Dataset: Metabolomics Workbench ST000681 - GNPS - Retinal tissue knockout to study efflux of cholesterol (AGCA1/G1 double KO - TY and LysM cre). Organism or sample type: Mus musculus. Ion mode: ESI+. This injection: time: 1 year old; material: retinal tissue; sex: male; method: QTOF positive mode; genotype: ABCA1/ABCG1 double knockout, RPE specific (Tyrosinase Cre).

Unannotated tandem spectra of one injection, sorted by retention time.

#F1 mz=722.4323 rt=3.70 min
651.357 100
693.385 96
413.269 39
635.322 33
658.482 24
449.347 20
658.315 17
668.381 13
414.267 11
579.256 9

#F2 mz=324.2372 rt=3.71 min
59.052 100
324.233 83
115.075 69
87.042 49
57.037 36
289.197 30
242.246 28
101.059 22
173.122 18
289.223 15

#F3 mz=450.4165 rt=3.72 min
59.062 100
429.239 44
395.389 27
347.315 23
360.290 17
60.065 11
151.095 11
450.419 9
412.294 8
395.263 7

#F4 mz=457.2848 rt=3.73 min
450.342 100
429.239 88
395.388 51
347.313 50
450.410 21
401.224 20
433.388 18
151.095 18
355.257 14
360.287 14

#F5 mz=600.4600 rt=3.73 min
450.342 100
429.241 95
347.317 75
395.392 59
492.405 59
457.291 47
363.173 46
401.226 42
475.307 39
327.177 24

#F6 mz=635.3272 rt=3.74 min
635.326 100
600.452 55
450.344 17
579.256 17
523.198 16
429.242 12
600.413 11
583.398 11
395.390 9
347.314 9

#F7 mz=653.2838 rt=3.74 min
635.322 100
600.458 28
579.270 21
636.330 18
523.204 16
635.438 15
450.345 9
429.240 9
467.138 9
219.171 7

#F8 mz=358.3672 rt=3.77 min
358.367 100
149.023 60
341.094 38
338.341 36
338.224 25
256.266 10
338.273 5
321.192 5
340.357 5
292.990 4

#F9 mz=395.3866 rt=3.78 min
366.264 100
358.368 67
395.382 22
341.098 22
279.094 20
338.339 16
358.297 12
338.212 9
366.354 8
292.987 8

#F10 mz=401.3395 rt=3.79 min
396.261 100
366.265 84
358.370 52
395.388 44
401.345 39
395.310 39
59.063 38
396.392 31
341.097 23
395.239 18

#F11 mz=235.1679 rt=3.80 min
235.170 100
179.104 24
57.073 15
123.046 4
101.064 3
218.115 3
57.084 2
156.069 2
149.069 2
135.076 1

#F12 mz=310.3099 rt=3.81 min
310.312 100
235.169 47
293.193 23
179.107 9
101.060 9
159.062 3
149.024 2
59.052 2
218.114 2
87.044 1

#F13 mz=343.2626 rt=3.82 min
310.312 100
336.325 29
293.196 20
302.147 18
319.296 17
235.169 15
163.075 13
336.123 9
336.205 7
310.223 6

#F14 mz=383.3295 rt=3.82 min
383.329 100
301.141 33
310.312 26
302.147 10
343.173 7
336.320 6
336.128 6
343.269 5
319.296 4
293.196 4

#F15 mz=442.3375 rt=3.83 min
383.331 100
301.142 32
442.339 23
425.313 21
310.311 14
59.052 6
175.133 6
302.145 5
343.174 5
336.325 4

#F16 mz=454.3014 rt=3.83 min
413.267 100
383.331 26
454.301 15
425.315 13
442.342 12
301.143 11
310.310 3

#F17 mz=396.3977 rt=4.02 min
59.062 100
369.335 75
396.393 50
369.384 29
379.238 17
324.327 17
101.060 13
352.239 13
351.244 10
369.193 10

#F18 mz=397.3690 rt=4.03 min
350.343 100
59.063 22
173.041 12
338.350 6
109.101 6
397.371 6
151.096 4
154.124 4
303.177 3
118.122 3

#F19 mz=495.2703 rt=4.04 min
413.267 100
350.341 43
397.296 21
397.264 10
397.325 9
173.041 8
338.345 7
397.397 7
397.369 6
301.148 6

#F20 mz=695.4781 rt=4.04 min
413.267 100
219.175 78
580.536 57
695.483 38
350.343 29
495.270 18
397.304 14
495.393 11
678.451 11
495.355 8

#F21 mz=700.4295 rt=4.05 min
700.431 100
580.537 72
695.480 56
695.348 42
678.449 39
219.175 24
695.548 21
413.268 11
695.442 8
399.233 5

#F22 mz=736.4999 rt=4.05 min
700.434 100
580.538 34
736.508 32
700.529 27
695.471 17
678.455 13
695.354 11
695.516 10
695.553 8
413.261 8

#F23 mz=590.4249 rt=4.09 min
339.344 100
590.431 62
322.316 10
339.228 6
304.312 5
573.409 4
289.292 3
339.178 3
339.291 3
292.984 2

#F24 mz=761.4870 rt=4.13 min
761.486 100
219.174 84
430.388 11
744.458 10
179.105 4
688.396 3

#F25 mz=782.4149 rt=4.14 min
782.415 100
761.486 72
219.174 35
744.464 7
688.395 2
179.107 2

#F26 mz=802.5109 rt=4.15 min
782.416 100
802.514 55
761.487 22
59.063 4
782.584 2

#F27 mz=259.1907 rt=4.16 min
158.011 100
198.989 96
176.022 54
195.016 40
140.003 34
242.257 22
195.046 20
180.976 19
241.141 17
177.044 14

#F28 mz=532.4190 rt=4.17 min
371.316 100
259.190 21
241.181 10
497.385 9
388.346 8
147.065 8
532.413 4
313.271 2
129.055 2
357.298 2

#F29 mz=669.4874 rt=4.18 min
371.317 100
669.480 49
497.385 23
259.191 18
532.426 16
532.375 13
313.275 10
59.062 6
388.343 6
241.179 5

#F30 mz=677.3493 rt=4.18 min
677.350 100
669.490 89
371.317 87
59.063 29
497.381 22
532.421 17
259.191 16
532.367 12
388.347 11
669.588 10

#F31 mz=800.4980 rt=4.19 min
745.491 100
219.174 78
728.467 15
392.286 4
163.110 3
672.398 3
800.498 2

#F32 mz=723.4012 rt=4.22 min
723.405 100
325.327 34
59.062 19
325.275 5
325.165 4
219.174 4
663.553 3
325.218 3
706.493 2
308.259 2

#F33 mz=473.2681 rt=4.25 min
473.263 100
405.303 66
59.063 45
149.023 26
405.366 9
405.225 8
413.266 8
405.348 8
415.267 6
275.163 6

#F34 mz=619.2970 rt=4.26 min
619.294 100
473.266 27
589.281 14
405.317 8
473.394 5
563.232 4
473.347 4
413.264 2
117.011 2
617.322 2

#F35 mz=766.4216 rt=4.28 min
766.420 100
647.507 40
619.295 17
184.072 11
647.413 3
589.282 3
651.539 1
473.269 1
619.447 1
473.303 1

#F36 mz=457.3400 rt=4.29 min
326.341 100
338.342 80
400.378 32
59.063 13
457.346 12
309.225 12
400.249 11
284.297 10
338.230 10
321.315 9

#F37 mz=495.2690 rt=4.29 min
326.343 100
338.340 78
413.270 38
400.378 34
457.344 23
321.321 11
457.240 10
338.226 9
457.310 8
303.302 8

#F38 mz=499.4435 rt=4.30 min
326.345 100
338.340 91
413.263 54
400.376 43
457.353 18
400.326 13
397.295 13
495.400 13
457.317 12
301.133 10

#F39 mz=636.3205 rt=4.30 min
619.293 100
326.341 37
413.267 34
338.340 29
400.381 29
59.063 23
512.345 23
636.328 18
512.429 17
327.201 15

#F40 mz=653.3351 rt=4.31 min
636.447 100
653.339 100
619.296 95
589.291 15
447.166 14
326.337 14
512.413 13
413.261 11
338.337 11
512.332 6

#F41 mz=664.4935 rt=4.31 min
653.340 100
619.297 37
636.455 34
664.491 23
636.423 12
447.171 12
653.499 8
413.267 7
512.414 6
88.114 5

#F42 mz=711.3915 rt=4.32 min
653.344 100
711.395 78
664.490 42
636.449 33
619.292 31
59.063 11
664.398 10
447.171 9
636.323 7
636.484 7

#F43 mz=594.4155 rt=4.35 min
577.388 100
119.085 74
440.297 68
416.317 32
440.331 22
343.225 21
440.378 20
443.319 16
380.268 13
416.276 12

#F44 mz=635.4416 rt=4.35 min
594.461 100
635.439 58
577.389 41
440.320 8
416.311 8
59.063 6
423.383 4
343.229 4
440.291 4
594.348 3

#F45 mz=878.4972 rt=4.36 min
878.498 100
693.488 96
635.442 14
594.462 12
577.391 5

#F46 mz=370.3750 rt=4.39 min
312.326 100
337.222 29
354.247 13
353.340 10
354.341 9
59.063 7
354.274 5
309.225 5
312.193 5
175.132 4

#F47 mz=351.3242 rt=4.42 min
324.326 100
324.231 16
168.136 6
324.206 6
333.307 6
154.127 5
149.023 4
279.166 3
324.188 3
151.094 3

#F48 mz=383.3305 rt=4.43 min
383.330 100
350.344 35
351.346 34
301.141 24
324.325 15
351.257 4
351.181 3
333.302 2
324.207 2
59.062 2

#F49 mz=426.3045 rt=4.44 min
426.307 100
149.023 82
409.280 66
405.325 56
405.299 52
394.313 52
405.370 44
383.323 41
101.060 33
88.114 30

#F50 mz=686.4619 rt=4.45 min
391.284 100
149.022 52
279.159 44
426.308 19
167.033 13
409.283 11
205.085 11
383.331 7
426.264 6
394.308 5

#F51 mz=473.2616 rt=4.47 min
149.022 100
473.263 73
444.401 72
335.127 57
59.062 43
381.295 29
311.290 20
444.371 19
444.314 18
279.159 16

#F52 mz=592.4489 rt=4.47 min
592.447 100
473.267 17
444.402 13
149.021 8
335.127 7
381.369 4
311.300 3
417.156 3
444.424 3
381.291 3

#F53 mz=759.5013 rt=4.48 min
413.267 100
592.454 79
750.585 18
219.175 13
651.427 7
473.272 7
444.403 6
750.619 6
750.445 5
416.268 4

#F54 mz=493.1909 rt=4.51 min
493.188 100
338.341 51
223.052 24
360.325 23
241.061 9
159.081 9
301.142 7
321.313 6
396.257 6
437.124 5

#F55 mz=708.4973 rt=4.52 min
679.365 100
708.493 33
621.311 22
88.112 9
675.322 4
184.072 4
638.336 4

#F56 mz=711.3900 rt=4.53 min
679.364 100
708.495 86
708.418 57
711.391 38
621.312 22
184.073 8
690.483 5
59.061 4
638.346 4
675.314 3

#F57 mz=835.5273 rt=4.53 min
708.423 100
679.363 73
708.497 55
711.391 37
774.512 36
835.533 23
818.492 14
621.312 13
184.074 12
219.175 7

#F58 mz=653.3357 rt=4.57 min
643.291 100
625.407 64
626.415 49
605.318 36
621.316 28
642.436 25
643.447 18
653.336 12
451.377 6
505.361 4

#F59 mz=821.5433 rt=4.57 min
643.289 100
625.410 53
626.412 48
642.434 30
621.310 30
786.512 25
605.318 25
643.439 20
653.336 19
350.170 13

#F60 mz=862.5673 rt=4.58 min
862.568 100
821.523 95
643.294 79
625.414 53
786.506 48
626.418 32
350.169 32
621.315 28
605.322 26
643.431 19
